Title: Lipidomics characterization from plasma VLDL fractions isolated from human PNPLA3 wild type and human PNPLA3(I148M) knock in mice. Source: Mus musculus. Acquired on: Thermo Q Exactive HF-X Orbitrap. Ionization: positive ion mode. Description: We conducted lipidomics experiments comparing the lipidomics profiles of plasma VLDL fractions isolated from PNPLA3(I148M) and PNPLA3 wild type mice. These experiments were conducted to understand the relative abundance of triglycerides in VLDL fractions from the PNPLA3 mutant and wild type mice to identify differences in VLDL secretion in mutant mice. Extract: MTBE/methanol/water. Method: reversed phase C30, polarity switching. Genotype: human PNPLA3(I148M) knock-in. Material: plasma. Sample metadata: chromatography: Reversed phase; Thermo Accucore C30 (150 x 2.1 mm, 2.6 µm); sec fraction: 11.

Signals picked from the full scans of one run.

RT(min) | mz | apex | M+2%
7.28 | 721.586 | 8.0e5 | -
7.28 | 745.657 | 7.2e5 | -
7.28 | 739.574 | 4.1e5 | 20
7.28 | 406.329 | 3.9e5 | -
7.30 | 789.683 | 1.2e6 | 18
7.32 | 702.623 | 8.0e6 | -
7.32 | 724.605 | 3.4e6 | -
7.32 | 746.676 | 4.5e5 | -
7.34 | 718.647 | 8.2e5 | -
7.37 | 702.214 | 5.1e5 | -
7.39 | 681.651 | 6.5e6 | 12
7.39 | 703.631 | 5.5e6 | -
7.55 | 436.358 | 5.2e5 | -
7.56 | 683.609 | 4.2e5 | -
7.59 | 705.639 | 5.3e5 | -
7.64 | 312.326 | 4.5e5 | -
8.05 | 338.342 | 1.6e6 | -
8.05 | 261.066 | 4.5e5 | -
8.20 | 360.324 | 4.4e5 | -
8.21 | 729.651 | 5.7e5 | -
8.23 | 339.345 | 4.3e5 | -
8.57 | 776.233 | 4.0e5 | 61
9.61 | 466.535 | 6.0e5 | -
10.16 | 393.339 | 1.7e6 | -
10.21 | 679.575 | 1.6e6 | -
10.25 | 680.579 | 7.5e5 | -
10.26 | 657.593 | 2.7e6 | 22
10.28 | 745.657 | 4.4e5 | -
10.32 | 637.625 | 6.8e5 | -
10.46 | 801.599 | 1.4e6 | 14
10.59 | 493.473 | 7.1e5 | -
10.63 | 683.609 | 6.1e5 | -
10.90 | 801.599 | 1.6e6 | 15
11.22 | 494.566 | 2.4e6 | 6
11.32 | 255.106 | 4.7e5 | -
11.97 | 731.689 | 4.2e5 | -
11.99 | 703.655 | 1.6e6 | -
12.08 | 688.640 | 2.1e6 | -
12.13 | 730.683 | 6.9e5 | -
12.16 | 707.607 | 1.5e7 | 12
